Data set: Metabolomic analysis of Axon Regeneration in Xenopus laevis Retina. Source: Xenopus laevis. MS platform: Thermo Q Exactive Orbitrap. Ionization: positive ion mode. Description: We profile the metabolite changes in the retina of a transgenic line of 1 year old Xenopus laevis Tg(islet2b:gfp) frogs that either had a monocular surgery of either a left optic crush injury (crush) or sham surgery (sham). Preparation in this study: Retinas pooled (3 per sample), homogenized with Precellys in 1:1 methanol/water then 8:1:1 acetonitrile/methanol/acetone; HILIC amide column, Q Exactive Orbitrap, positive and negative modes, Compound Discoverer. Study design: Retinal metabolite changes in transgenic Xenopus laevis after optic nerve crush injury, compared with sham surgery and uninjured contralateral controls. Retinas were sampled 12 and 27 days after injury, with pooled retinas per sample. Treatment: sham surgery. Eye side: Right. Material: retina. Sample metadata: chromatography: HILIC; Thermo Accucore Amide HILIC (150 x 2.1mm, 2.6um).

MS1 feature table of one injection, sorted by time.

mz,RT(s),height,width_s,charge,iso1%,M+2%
509.2859,124,3.2e5,4,1,28,-
123.0790,124,3.2e5,4,-,-,-
338.2597,124,3.1e5,4,1,14,35
153.1382,124,3.1e5,4,-,-,-
270.3146,124,3.1e5,4,-,-,-
301.0743,124,3.0e5,4,-,-,-
233.0779,124,3.0e5,4,-,-,-
543.2470,124,2.9e5,4,-,-,-
203.1749,124,2.9e5,4,-,-,-
130.1588,124,2.9e5,3,-,-,-
271.2736,124,2.8e5,4,-,-,-
268.2110,124,2.8e5,4,-,-,-
302.2833,124,2.8e5,4,-,-,-
215.1248,124,2.7e5,4,-,-,-
719.3511,124,2.7e5,4,-,-,-
285.2892,124,2.7e5,4,-,-,-
313.1975,124,2.7e5,4,-,-,-
81.9883,124,2.7e5,4,-,-,-
239.1481,124,2.7e5,4,-,-,-
541.2605,124,2.7e5,4,-,-,-
308.2422,124,2.6e5,3,-,-,-
330.3144,124,2.6e5,4,-,-,-
342.3356,124,2.6e5,4,-,-,-
258.2782,124,2.6e5,4,-,-,-
481.2603,124,2.5e5,4,-,-,-
240.1798,124,2.5e5,4,-,-,-
132.0029,124,2.5e5,4,-,-,-
581.3641,124,2.4e5,4,1,39,-
272.2939,124,2.4e5,4,-,-,-
571.2990,124,2.4e5,4,1,34,39
190.0857,124,2.4e5,4,-,-,-
374.3405,124,2.4e5,4,1,26,-
460.2677,124,2.4e5,4,1,44,-
127.1228,124,2.3e5,4,-,-,-
405.2599,124,2.3e5,4,-,-,-
625.3904,124,2.3e5,4,1,33,-
195.1487,124,2.3e5,4,-,-,-
91.0544,124,2.2e5,3,-,-,-
752.5131,124,2.2e5,4,-,-,-
114.1277,124,2.2e5,3,-,-,-
483.1639,124,2.2e5,4,1,37,-
434.2655,124,2.2e5,4,-,-,-
387.0860,124,2.1e5,4,-,-,-
786.4740,124,2.1e5,4,1,52,-
468.3881,124,2.1e5,4,-,-,-
465.2598,124,2.1e5,4,-,-,-
251.1846,124,2.1e5,4,-,-,-
155.1441,124,2.1e5,4,-,-,-
158.1536,124,2.1e5,4,-,-,-
121.9743,124,2.1e5,4,-,-,-
160.1328,124,2.1e5,4,-,-,-
254.2835,124,2.1e5,4,-,-,-
439.2207,124,2.1e5,4,-,-,-
525.2865,124,2.0e5,4,1,30,-
482.4036,124,2.0e5,4,1,31,-
526.4298,124,2.0e5,4,1,29,-
615.3250,124,2.0e5,4,-,-,-
398.2402,124,1.9e5,4,-,-,-
312.3614,124,1.9e5,4,-,-,-
228.2316,124,1.8e5,4,-,-,-
556.4402,124,1.8e5,4,-,-,-
585.2864,124,1.8e5,4,-,-,-
763.3772,124,1.8e5,4,-,-,-
659.3511,124,1.8e5,4,-,-,-
173.1069,124,1.8e5,4,-,-,-
372.2579,124,1.7e5,4,-,-,-
71.0820,124,1.7e5,4,-,-,-
729.4162,124,1.7e5,4,-,-,-
148.0964,124,1.7e5,4,-,-,-
202.1796,124,1.7e5,7,-,-,-
242.2471,124,1.7e5,5,-,-,-
499.2207,124,1.6e5,4,-,-,-
443.3330,124,1.6e5,4,-,-,-
200.2004,124,1.6e5,4,-,-,-
449.3472,124,1.6e5,4,-,-,-
512.4140,124,1.6e5,4,-,-,-
438.3775,124,1.6e5,4,-,-,-
186.1847,124,1.6e5,4,-,-,-
173.0780,124,1.6e5,4,-,-,-
405.0521,124,1.6e5,4,-,-,-
545.2438,124,1.5e5,5,-,-,-
569.3126,124,1.5e5,4,-,-,-
172.1691,124,1.5e5,5,-,-,-
506.3230,124,1.5e5,4,-,-,-
334.2860,124,1.5e5,4,-,-,-
424.3617,124,1.5e5,4,-,-,-
105.1042,124,1.5e5,3,-,-,-
669.4160,124,1.5e5,4,-,-,-
94.0654,124,1.5e5,4,-,-,-
146.9799,124,1.4e5,4,-,-,-
516.3880,124,1.4e5,4,-,-,-
280.2991,124,1.4e5,4,-,-,-
429.3175,124,1.4e5,4,-,-,-
511.0838,124,1.4e5,5,-,-,-
495.0888,124,1.4e5,4,-,-,-
400.3044,124,1.4e5,4,-,-,-
425.2858,124,1.4e5,4,-,-,-
614.4815,124,1.4e5,4,-,-,-
196.2055,125,7.4e5,3,1,12,-
182.1899,125,5.0e5,3,-,-,-
652.4093,125,3.3e5,3,1,30,-
97.0763,125,2.2e5,3,-,-,-
106.0864,125,1.5e5,5,-,-,-
430.2421,125,1.4e5,5,-,-,-
696.4354,125,1.4e5,5,-,-,-
79.9902,133,1.0e6,5,-,-,-
81.0452,133,3.7e5,3,-,-,-
69.0453,133,3.4e5,3,-,-,-
95.0607,133,2.8e5,4,-,-,-
228.2681,134,1.5e6,4,-,-,-
118.0863,134,1.4e6,5,-,-,-
132.1017,134,1.4e6,4,-,-,-
133.0758,134,1.3e6,4,-,-,-
139.1227,134,1.3e6,4,1,9,-
346.3094,134,1.3e6,5,-,-,-
141.1383,134,1.1e6,4,-,-,-
118.1227,134,1.0e6,4,-,-,-
277.1133,134,8.6e5,4,1,18,-
144.9819,134,8.5e5,4,-,-,-
365.1562,134,8.3e5,4,-,-,-
195.1223,134,8.0e5,4,-,-,-
196.2055,134,6.9e5,4,-,-,-
208.1175,134,6.8e5,5,-,-,-
312.2888,134,6.8e5,4,-,-,-
320.2884,134,6.7e5,4,-,-,-
116.1071,134,6.5e5,4,-,-,-
147.1206,134,6.5e5,4,-,-,-
212.1487,134,6.3e5,5,-,-,-
242.2836,134,5.5e5,4,-,-,-
334.3367,134,5.4e5,5,-,-,-
182.1900,134,5.4e5,4,1,14,-
597.3383,134,5.4e5,5,-,-,-
153.1383,134,5.3e5,4,-,-,-
132.0030,134,5.3e5,4,-,-,-
130.1589,134,5.3e5,4,-,-,-
220.0898,134,5.0e5,4,-,-,-
553.3122,134,4.9e5,4,-,-,-
119.1179,134,4.9e5,4,-,-,-
453.2084,134,4.7e5,5,1,16,-
331.2081,134,4.7e5,5,-,-,-
641.3644,134,4.3e5,4,-,-,-
537.3382,134,4.3e5,4,-,-,-
127.1229,134,4.2e5,4,-,-,-
121.9744,134,4.1e5,4,-,-,-
91.0545,134,4.1e5,4,-,-,-
146.9800,134,4.0e5,4,-,-,-
675.3253,134,4.0e5,4,-,-,-
90.9770,134,3.9e5,4,-,-,-
100.1123,134,3.9e5,4,-,-,-
330.3146,134,3.8e5,4,-,-,-
271.2737,134,3.7e5,5,-,-,-
114.1278,134,3.4e5,4,-,-,-
371.0912,134,3.3e5,5,-,-,-
129.1385,134,2.5e5,4,-,-,-
280.2993,134,2.3e5,4,-,-,-
140.0679,134,1.7e5,6,-,-,-
763.3771,134,1.7e5,8,-,-,-
332.2704,134,1.6e5,4,-,-,-
512.4144,134,1.6e5,4,-,-,-
200.2368,134,1.5e5,4,-,-,-
148.9931,134,1.4e5,5,-,-,-
483.1637,139,1.5e6,3,-,-,-
195.1486,139,1.5e6,7,-,-,-
587.2725,139,1.5e6,5,1,22,-
374.3403,139,1.5e6,3,-,-,-
285.3270,139,1.5e6,3,-,-,-
342.1006,139,1.5e6,5,-,-,-
132.0029,139,1.4e6,4,-,-,-
371.0911,139,1.4e6,3,-,-,-
652.4092,139,1.4e6,5,-,-,-
527.2730,139,1.4e6,3,1,36,30
239.1481,139,1.4e6,5,-,-,-
119.1178,139,1.4e6,3,-,-,-
537.3380,139,1.4e6,3,1,31,-
752.5134,139,1.4e6,4,1,28,-
331.2080,139,1.3e6,3,-,-,-
483.2466,139,1.3e6,5,-,-,-
215.1247,139,1.3e6,3,-,-,-
472.3618,139,1.3e6,5,-,-,-
675.3253,139,1.3e6,5,1,31,-
359.2213,139,1.3e6,3,-,-,-
336.2362,139,1.2e6,5,-,-,-
786.4741,139,1.2e6,5,-,-,-
258.2781,139,1.2e6,5,-,-,-
696.4354,139,1.2e6,5,-,-,-
434.2655,139,1.2e6,3,-,-,-
685.3900,139,1.1e6,5,1,35,-
742.4478,139,1.1e6,4,-,-,-
543.2468,139,1.1e6,5,1,29,-
158.1535,139,1.1e6,5,-,-,-
481.2602,139,1.1e6,3,-,-,-
497.2341,139,1.1e6,5,-,-,-
495.0889,139,1.1e6,5,-,-,-
115.1229,139,1.1e6,5,-,-,-
387.0857,139,1.1e6,5,-,-,-
581.3640,139,1.1e6,5,-,-,-
173.1069,139,1.1e6,6,-,-,-
139.0498,139,1.1e6,5,-,-,-
437.2342,139,1.1e6,4,-,-,-
312.3614,139,1.0e6,3,-,-,-
71.0820,139,1.0e6,5,-,-,-
160.1328,139,1.0e6,5,-,-,-
173.0780,139,1.0e6,5,-,-,-
449.3471,139,1.0e6,3,-,-,-
400.3045,139,1.0e6,5,-,-,-
114.1277,139,9.8e5,3,-,-,-
342.3355,139,9.4e5,5,-,-,-
330.3143,139,9.4e5,5,-,-,-
571.2991,139,9.4e5,3,-,-,-
313.1974,139,9.3e5,5,-,-,-
97.0762,139,9.3e5,7,-,-,-
302.2832,139,8.9e5,5,-,-,-
186.1847,139,8.9e5,3,-,-,-
512.4142,139,8.7e5,5,-,-,-
719.3509,139,8.7e5,5,-,-,-
155.1441,139,8.6e5,4,-,-,-
729.4159,139,8.3e5,4,-,-,-
468.3880,139,8.2e5,5,-,-,-
465.2597,139,8.0e5,4,-,-,-
272.2575,139,7.9e5,4,-,-,-
228.2314,139,7.9e5,4,-,-,-
254.2833,139,7.8e5,5,-,-,-
328.3196,139,7.8e5,5,-,-,-
405.0520,139,7.6e5,4,-,-,-
557.1773,139,7.6e5,5,-,-,-
123.0552,139,7.3e5,4,-,-,-
556.4398,139,7.2e5,4,-,-,-
301.0740,139,7.2e5,5,-,-,-
141.1018,139,7.2e5,4,-,-,-
206.1017,139,7.1e5,8,-,-,-
193.1330,139,7.1e5,7,-,-,-
508.5801,139,7.0e5,6,-,-,-
438.3774,139,6.9e5,5,-,-,-
550.3487,139,6.9e5,4,-,-,-
480.2882,139,6.7e5,7,-,-,-
121.9743,139,6.7e5,5,-,-,-
119.0853,139,6.7e5,4,-,-,-
570.4553,139,6.6e5,5,-,-,-
526.4298,139,6.6e5,3,-,-,-
202.1795,139,6.5e5,4,-,-,-
482.4034,139,6.5e5,6,-,-,-
362.2465,139,6.5e5,5,-,-,-
242.2470,139,6.5e5,4,-,-,-
625.3898,139,6.4e5,5,-,-,-
506.3227,139,6.4e5,5,-,-,-
525.2866,139,6.3e5,5,-,-,-
252.1434,139,6.3e5,4,-,-,-
516.3872,139,6.2e5,7,-,-,-
615.3247,139,6.1e5,3,-,-,-
659.3507,139,6.0e5,5,-,-,-
188.1639,139,6.0e5,5,-,-,-
334.2860,139,5.9e5,6,-,-,-
179.0633,139,5.8e5,6,-,-,-
327.1329,139,5.7e5,6,-,-,-
190.1068,139,5.7e5,6,-,-,-
629.3117,139,5.7e5,4,-,-,-
121.0161,139,5.6e5,6,-,-,-
200.2003,139,5.6e5,7,-,-,-
669.4156,139,5.3e5,7,-,-,-
101.1075,139,5.2e5,6,-,-,-
286.3095,139,5.2e5,6,-,-,-
362.3041,139,5.1e5,6,-,-,-
129.1021,139,5.0e5,7,-,-,-
391.1919,139,4.8e5,4,-,-,-
144.1379,139,4.8e5,4,-,-,-
830.4995,139,4.7e5,4,-,-,-
116.1433,139,4.7e5,3,-,-,-
342.2627,139,4.6e5,7,-,-,-
295.0874,139,4.6e5,7,-,-,-
429.3173,139,4.6e5,7,-,-,-
340.3926,139,4.5e5,4,-,-,-
511.0837,139,4.5e5,4,-,-,-
294.2783,139,4.4e5,6,-,-,-
398.2401,139,4.4e5,5,-,-,-
340.3563,139,4.3e5,4,-,-,-
399.2496,139,4.2e5,6,-,-,-
454.3721,139,4.2e5,5,-,-,-
286.2730,139,4.2e5,6,-,-,-
240.9664,139,4.1e5,4,-,-,-
255.1558,139,4.1e5,4,-,-,-
429.3713,139,4.0e5,4,-,-,-
214.2159,139,3.7e5,4,-,-,-
459.3276,139,3.7e5,4,-,-,-
560.4135,139,3.7e5,5,-,-,-
414.2137,139,3.5e5,4,-,-,-
673.3378,139,3.5e5,4,-,-,-
474.2897,139,3.5e5,4,-,-,-
120.0807,139,3.5e5,4,-,-,-
874.5251,139,3.5e5,6,-,-,-
440.3568,139,3.5e5,4,-,-,-
453.1658,139,3.4e5,4,-,-,-
219.0944,139,3.2e5,6,-,-,-
425.2858,139,3.1e5,4,-,-,-
87.6952,141,2.2e5,3,-,-,-
87.6958,141,1.9e5,5,-,-,-
87.6942,141,1.5e5,5,-,-,-
789.2632,142,2.0e5,4,-,-,-
610.3696,148,1.5e6,4,1,24,30
566.3435,148,1.5e6,4,1,28,28
349.1820,148,1.5e6,4,1,11,-
125.1071,148,1.4e6,4,1,9,-
273.1662,148,1.3e6,4,-,-,-
256.1745,148,1.3e6,4,1,9,-
298.3457,148,1.3e6,4,1,20,-
654.3956,148,1.2e6,4,1,25,28
488.3564,148,1.2e6,4,1,28,-
340.3926,148,1.1e6,4,1,24,-
141.1382,148,1.1e6,4,-,-,-
664.4608,148,1.1e6,4,1,41,-
522.3175,148,1.1e6,4,1,31,28
520.3311,148,1.1e6,4,1,24,-
118.0862,148,1.0e6,4,-,-,-
228.2679,148,1.0e6,4,1,11,-
318.2781,148,1.0e6,4,1,16,-
312.3613,148,9.9e5,4,1,17,-
272.2574,148,9.7e5,4,1,20,-
87.0920,148,9.5e5,3,-,-,-
180.0585,148,9.3e5,3,-,-,-
393.2080,148,9.2e5,4,1,19,-
277.1131,148,8.8e5,4,1,21,-
365.1560,148,8.6e5,4,-,-,-
139.1226,148,8.4e5,4,1,8,-
69.0453,148,8.3e5,3,-,-,-
698.4216,148,7.9e5,4,1,27,24
314.3043,148,7.9e5,4,1,18,-
631.2991,148,7.8e5,5,-,-,-
366.2909,148,7.8e5,3,1,12,14
328.2318,148,7.7e5,4,1,15,14
270.2782,148,7.6e5,4,-,-,-
312.2885,148,7.5e5,5,-,-,-
597.3378,148,7.4e5,3,-,-,-
348.3248,148,7.3e5,4,1,38,-
95.0606,148,7.2e5,3,-,-,-
321.1298,148,7.0e5,4,-,-,-
300.2886,148,6.9e5,4,-,-,-
118.1226,148,6.8e5,5,-,-,-
564.3571,148,6.7e5,4,1,30,-
133.0757,148,6.7e5,6,-,-,-
208.1173,148,6.6e5,4,-,-,-
444.3304,148,6.6e5,4,1,24,-
388.3923,148,6.5e5,4,1,21,-
493.3118,148,6.4e5,4,1,35,-
409.1820,148,6.3e5,5,-,-,-
132.1016,148,6.3e5,4,-,-,-
374.3404,148,6.2e5,4,-,-,-
313.3202,148,6.2e5,4,-,-,-
359.2212,148,6.2e5,4,-,-,-
100.1123,148,6.2e5,4,-,-,-
453.2080,148,6.2e5,3,-,-,-
354.4081,148,6.1e5,4,-,-,-
708.4869,148,6.1e5,4,1,55,-
553.3119,148,6.0e5,3,-,-,-
285.3271,148,5.9e5,4,-,-,-
478.2914,148,5.9e5,4,1,15,27
587.2729,148,5.8e5,3,-,-,-
242.2834,148,5.8e5,4,1,16,-
277.1040,148,5.8e5,3,-,-,-
81.0451,148,5.7e5,4,-,-,-
198.0971,148,5.6e5,3,-,-,-
111.0917,148,5.6e5,4,-,-,-
285.2891,148,5.6e5,4,-,-,-
270.3146,148,5.5e5,4,1,21,-
212.1486,148,5.4e5,4,-,-,-
296.2937,148,5.4e5,4,-,-,-
641.3638,148,5.3e5,3,-,-,-
271.2734,148,5.2e5,3,-,-,-
675.3249,148,5.0e5,4,-,-,-
537.3378,148,5.0e5,4,-,-,-
437.2342,148,5.0e5,4,-,-,-
742.4479,148,5.0e5,4,1,46,23
336.2360,148,4.9e5,4,-,-,-
203.1749,148,4.9e5,5,-,-,-
371.0911,148,4.9e5,4,-,-,-
196.2054,148,4.9e5,4,-,-,-
608.3829,148,4.9e5,4,1,28,-
685.3896,148,4.8e5,3,-,-,-
342.1005,148,4.8e5,5,-,-,-
123.0789,148,4.7e5,4,-,-,-
240.1797,148,4.7e5,4,-,-,-
331.2079,148,4.6e5,4,-,-,-
372.2578,148,4.6e5,4,-,-,-
497.2340,148,4.5e5,5,-,-,-
421.3157,148,4.5e5,4,1,23,-
342.2626,148,4.5e5,4,1,22,-
130.1587,148,4.4e5,5,-,-,-
91.0544,148,4.4e5,4,-,-,-
527.2729,148,4.3e5,4,-,-,-
215.1248,148,4.3e5,4,-,-,-
481.2603,148,4.2e5,4,-,-,-
449.2858,148,4.2e5,4,-,-,-
195.1222,148,4.2e5,4,-,-,-
338.2596,148,4.2e5,5,1,30,-
299.3050,148,4.1e5,4,-,-,-
509.2860,148,4.0e5,7,-,-,-
121.0161,148,4.0e5,4,-,-,-
543.2466,148,3.9e5,7,-,-,-
393.2846,148,3.9e5,5,-,-,-
132.0029,148,3.8e5,5,-,-,-
308.2421,148,3.8e5,4,-,-,-
144.9818,148,3.7e5,4,-,-,-
